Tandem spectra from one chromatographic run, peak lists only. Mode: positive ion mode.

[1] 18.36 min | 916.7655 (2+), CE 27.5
149.045=949;167.056=1426;209.103=940;223.064=2903;225.043=3594;239.096=971;268.979=740;281.052=711;285.010=5073;286.010=1464;287.007=1043;297.083=602;299.062=8125;300.063=2939;301.059=2097;303.021=851;341.109=972;345.068=1927;346.069=667;355.071=10000;356.071=4614;357.068=2988;358.069=904;359.029=6123;360.029=2100;361.027=2162;371.103=687;373.081=687;415.128=2703;416.129=1105;417.127=728;419.087=2140;420.088=1025;429.090=1070;430.091=772;431.089=640

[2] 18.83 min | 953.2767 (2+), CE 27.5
149.045=528;167.056=1342;209.103=648;223.064=2147;225.043=2766;239.096=789;268.979=530;281.051=715;285.010=5239;285.101=522;286.010=1025;299.062=7837;300.063=1531;301.059=496;303.021=601;327.057=465;341.018=501;341.109=1238;345.068=1959;355.071=10000;356.071=2612;357.068=1063;359.029=7026;359.120=651;360.030=1686;361.027=634;371.102=1066;373.081=784;401.077=548;415.037=440;415.128=2546;416.130=781;419.087=1802;420.088=529;429.090=1492;430.090=619

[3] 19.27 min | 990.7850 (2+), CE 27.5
149.045=632;167.056=1556;209.103=754;223.064=2151;225.043=2842;239.095=1152;268.979=691;285.010=5195;285.101=651;286.011=1217;287.006=577;299.062=7896;300.063=2007;301.059=897;303.021=650;327.057=591;341.109=1304;345.068=2157;346.069=632;355.071=10000;356.071=3391;357.068=1802;359.029=7007;359.119=612;360.029=2334;361.026=1354;371.102=942;373.080=840;401.076=603;415.128=2527;416.130=1052;417.127=579;419.087=2249;420.088=707;429.090=1304;430.091=664

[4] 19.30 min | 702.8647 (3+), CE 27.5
158.965=1307;177.113=377;226.952=10000;294.940=446;362.927=1353;430.914=246

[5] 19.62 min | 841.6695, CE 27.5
80.949=2453;81.071=2765;90.977=8692;96.964=10000;112.986=2806;158.964=3530;184.073=3067;251.766=2681;406.389=2977;563.550=3105;594.833=2892;645.913=2771;785.505=2917

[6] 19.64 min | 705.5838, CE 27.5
80.949=60;82.918=51;90.977=60;96.962=106;96.965=97;184.074=112;453.302=62;529.344=59;607.005=57;705.584=10000

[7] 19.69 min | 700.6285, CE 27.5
55.019=2749;57.071=214;71.086=393;73.029=2681;89.006=2627;91.058=232;96.965=214;107.017=756;115.022=3352;115.076=400;131.053=495;143.017=10000;161.027=1052;167.056=272;203.074=2010;225.043=366;239.095=562;299.062=200

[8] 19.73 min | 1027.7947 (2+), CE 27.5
149.045=629;167.056=1451;209.103=845;223.064=1864;225.043=2747;239.096=1107;268.979=608;281.051=673;285.010=5186;286.010=1028;287.008=462;299.062=7578;300.063=1835;301.059=950;303.021=618;327.057=459;341.017=509;341.109=1210;345.068=2180;346.068=598;355.071=10000;356.071=3765;357.068=1555;359.029=6938;359.119=604;360.029=2517;361.026=1213;371.102=891;373.081=989;401.076=704;415.128=2908;416.129=1006;419.087=2130;420.088=727;429.090=1438;430.090=590

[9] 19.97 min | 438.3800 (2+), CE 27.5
65.604=3894;65.606=687;71.086=900;80.949=3750;85.102=544;85.766=323;89.060=9180;90.977=2467;96.962=998;96.966=934;98.200=370;98.920=1174;106.951=447;107.071=763;107.967=2059;133.086=10000;149.117=1732;151.097=1465;158.965=1678;174.346=356;175.955=348;177.113=2120;195.123=586;210.099=338;216.923=2786;226.952=717;239.149=9497;243.942=610;271.381=346;283.296=367;330.390=346;353.441=349;489.180=355;607.945=367;757.463=403;813.822=412

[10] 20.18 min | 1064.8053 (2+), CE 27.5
149.045=591;167.056=1409;209.103=901;223.064=1819;225.043=2771;239.095=1225;268.979=676;281.051=565;285.010=5342;285.101=529;286.010=1276;287.008=514;299.062=7666;300.063=1741;301.059=801;303.021=673;341.017=646;341.109=1245;345.068=2239;346.068=617;355.071=10000;356.071=3672;357.068=1534;359.029=7944;359.119=621;360.029=2323;361.026=1283;371.102=994;373.081=1029;401.076=653;415.128=2893;416.129=1003;419.087=2001;420.087=788;429.090=1603;430.090=612

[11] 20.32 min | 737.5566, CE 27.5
59.059=113;65.955=226;65.956=985;81.948=245;81.951=424;90.977=279;96.964=494;113.145=123;118.077=124;134.819=119;135.837=116;158.964=146;203.858=121;226.952=345;350.335=119;370.063=136;398.238=118;614.615=137;617.071=129;737.556=10000

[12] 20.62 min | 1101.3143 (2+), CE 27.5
167.056=1342;209.103=715;223.064=1641;225.043=2434;239.095=1167;267.000=414;268.979=591;281.051=621;283.031=424;285.010=5308;285.101=475;286.010=928;299.062=7139;300.062=1273;303.021=610;327.057=544;341.018=563;341.109=1167;345.068=2169;355.071=10000;356.071=2445;357.068=726;359.029=7700;359.119=630;360.029=1884;361.026=546;371.102=1102;373.081=720;401.076=707;415.037=545;415.128=2793;416.129=743;419.087=2417;420.087=522;429.090=1655;430.090=469

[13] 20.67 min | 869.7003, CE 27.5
73.095=2142;90.977=3037;96.963=10000;96.966=5046;199.810=2310;207.042=2200;226.953=2458;228.188=2396;280.012=2487;311.345=2400;319.225=5174;373.892=2319;456.450=2371;588.129=2442;596.528=2314;613.483=3550;841.123=2649

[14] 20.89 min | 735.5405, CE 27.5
65.953=397;65.955=1020;90.977=146;96.965=492;116.986=134;117.914=139;120.878=136;184.074=483;194.205=148;221.782=138;233.250=163;233.794=146;240.947=168;325.900=148;369.049=186;389.880=150;410.690=178;655.019=147;682.036=181;735.540=10000

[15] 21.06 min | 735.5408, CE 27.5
63.925=208;80.949=200;90.112=172;90.978=268;96.963=519;112.061=188;158.964=296;184.074=1190;242.925=249;261.260=204;307.265=245;311.696=219;320.960=220;357.117=208;482.462=227;500.452=245;618.848=232;672.147=258;735.541=10000

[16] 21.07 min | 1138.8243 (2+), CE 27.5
167.056=1241;209.103=797;223.064=1630;225.043=2308;239.096=1172;268.979=728;281.052=634;285.010=5674;285.101=565;286.010=1101;287.006=535;299.062=7393;300.063=1611;301.059=704;303.021=742;327.057=583;341.109=1328;345.068=2161;346.068=529;355.071=10000;356.071=3115;357.068=1411;359.029=7861;359.120=635;360.029=2271;361.026=1053;371.102=899;373.081=810;401.076=701;415.038=558;415.128=2561;416.129=968;419.087=2144;420.088=814;429.090=1288;430.090=578

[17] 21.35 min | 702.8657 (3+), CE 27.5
158.964=1423;177.112=206;226.952=10000;294.940=593;362.927=1459;430.915=305

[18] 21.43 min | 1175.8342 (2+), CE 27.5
167.056=1393;209.103=806;223.064=1367;225.043=2479;239.095=1279;267.000=489;268.979=657;285.010=5337;285.101=520;286.010=1189;299.062=6855;300.063=1708;301.059=638;303.021=701;341.017=523;341.109=1257;345.068=2224;346.068=536;355.071=10000;356.071=3181;357.068=1272;359.029=8013;359.120=658;360.029=2145;361.027=1009;371.102=942;373.081=776;401.076=616;415.038=531;415.128=2561;416.129=834;417.126=483;419.087=2283;420.087=787;429.090=1583;430.091=496

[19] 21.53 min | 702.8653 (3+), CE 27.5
158.965=1646;177.112=245;226.952=10000;294.940=354;362.927=1274;430.916=234

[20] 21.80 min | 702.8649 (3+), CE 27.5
158.965=1247;177.112=223;226.952=10000;294.939=478;362.927=1471;430.916=301

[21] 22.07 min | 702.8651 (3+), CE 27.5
158.964=1414;177.112=220;226.952=10000;294.939=435;362.927=1346;430.916=244

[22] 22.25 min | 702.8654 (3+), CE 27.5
158.965=1349;177.112=246;226.952=10000;294.940=486;362.927=1406;430.915=362

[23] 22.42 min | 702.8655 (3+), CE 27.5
158.965=1475;177.112=312;226.952=10000;294.940=511;362.927=1534;430.915=296

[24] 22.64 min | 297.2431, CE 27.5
57.071=5161;67.055=3843;69.071=5107;71.050=1786;71.086=5928;81.071=10000;83.086=4741;85.102=2274;88.979=1882;90.977=2374;93.070=3457;95.086=7046;96.963=6533;97.102=3359;99.081=1904;107.086=3528;109.065=1995;109.102=5327;113.061=1710;121.102=5615;123.081=2296;123.117=4985;133.102=2084;135.117=5347;137.133=1876;141.128=1959;145.102=2111;147.117=1893;155.143=2098;161.000=1959;161.019=5190;170.963=6108;233.227=2383;261.222=2469;279.232=6812;297.241=9575

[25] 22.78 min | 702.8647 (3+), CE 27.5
158.964=1260;177.112=338;226.952=10000;294.940=386;362.927=1389;430.916=284

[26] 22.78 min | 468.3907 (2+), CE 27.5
65.798=3047;71.086=1028;73.066=435;80.949=1580;85.102=1217;87.045=387;89.060=10000;90.977=946;96.962=699;96.966=536;97.102=397;107.071=762;109.102=307;120.988=863;121.123=398;128.954=1672;133.086=9038;147.998=309;149.117=1868;151.097=381;158.964=325;177.113=3679;195.123=690;206.894=760;216.923=2059;217.108=388;230.203=341;239.149=691;264.930=378;283.176=3542;306.336=303;344.434=316;385.218=324;397.888=339;757.434=421;881.990=306

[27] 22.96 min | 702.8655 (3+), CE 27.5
158.964=1185;177.112=290;226.952=10000;294.939=390;362.927=1434

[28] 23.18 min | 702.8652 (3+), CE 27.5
158.964=1276;226.952=10000;294.940=548;362.927=1440;430.915=263

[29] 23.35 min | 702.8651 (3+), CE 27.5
158.964=1221;177.112=319;226.952=10000;294.939=530;362.927=1320

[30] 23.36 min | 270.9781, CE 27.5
57.071=221;69.071=250;81.071=323;95.086=500;96.964=543;97.102=278;135.003=10000;213.012=267;254.113=436

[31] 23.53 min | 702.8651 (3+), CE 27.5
158.964=1346;177.112=201;226.952=10000;294.940=497;362.927=1427;430.916=260

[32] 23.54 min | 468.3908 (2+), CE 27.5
66.354=633;66.356=1555;66.362=392;67.055=368;71.086=1555;73.066=381;80.949=1938;85.102=1060;89.060=9365;90.977=767;96.964=1132;104.692=318;107.071=609;118.820=334;120.988=666;128.954=1204;132.231=339;133.086=10000;138.889=314;149.118=1667;151.097=404;151.695=340;177.113=3176;188.928=396;195.124=463;206.895=974;213.222=334;216.923=1703;239.150=723;264.929=495;283.176=3679;320.316=335;445.166=349;453.455=371;627.019=400;742.311=371

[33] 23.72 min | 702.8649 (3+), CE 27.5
158.964=1421;226.952=10000;294.940=519;362.927=1688

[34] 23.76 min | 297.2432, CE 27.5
57.034=1550;57.071=5181;67.055=4126;69.071=3916;71.086=5142;81.071=10000;83.086=3767;85.102=2267;88.979=3601;90.977=1548;93.070=2286;95.050=1797;95.086=9414;96.963=3699;97.102=2086;107.086=3030;109.102=7158;111.081=1558;121.102=6768;123.117=3677;133.102=1600;135.117=4475;137.133=1866;147.117=1862;149.097=1641;149.133=2996;161.000=2384;161.019=5303;170.963=5859;173.133=1703;177.164=1525;183.139=2114;219.212=1637;261.222=1694;279.233=7891;297.241=7441

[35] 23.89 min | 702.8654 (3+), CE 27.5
158.965=1461;177.112=248;226.952=10000;294.939=468;362.927=1241;430.917=223

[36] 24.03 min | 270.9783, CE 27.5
69.071=251;81.071=298;95.086=331;96.965=210;97.102=212;109.102=210;135.003=10000;147.117=282;213.012=343;254.114=271

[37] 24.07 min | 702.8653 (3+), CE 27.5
158.965=1566;226.952=10000;294.939=539;362.927=1536;430.915=251

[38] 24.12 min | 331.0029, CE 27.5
57.071=273;80.949=574;96.963=662;98.985=10000;116.995=203;159.042=3171;174.993=416;176.989=895

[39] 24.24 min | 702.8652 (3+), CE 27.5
158.964=1376;177.112=283;226.952=10000;294.940=454;362.927=1425;430.917=236

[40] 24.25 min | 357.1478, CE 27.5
57.034=181;57.071=380;62.983=240;71.086=404;81.071=214;83.086=380;85.102=256;90.977=588;91.058=424;95.086=326;96.965=455;161.127=208;173.079=363;174.822=188;220.935=389;293.097=185;303.876=196;305.014=190;314.706=197;357.148=10000

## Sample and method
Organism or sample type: Homo sapiens
Acquired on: Thermo Q Exactive Orbitrap
Study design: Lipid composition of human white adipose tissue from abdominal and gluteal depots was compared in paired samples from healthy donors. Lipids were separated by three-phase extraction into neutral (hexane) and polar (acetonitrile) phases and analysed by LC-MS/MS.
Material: adipose tissue
Extract: acetonitrile phase (polar lipids)
Clinical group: healthy
Sample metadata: sample source: Abdominal WAT; extraction phase: ACN
Title: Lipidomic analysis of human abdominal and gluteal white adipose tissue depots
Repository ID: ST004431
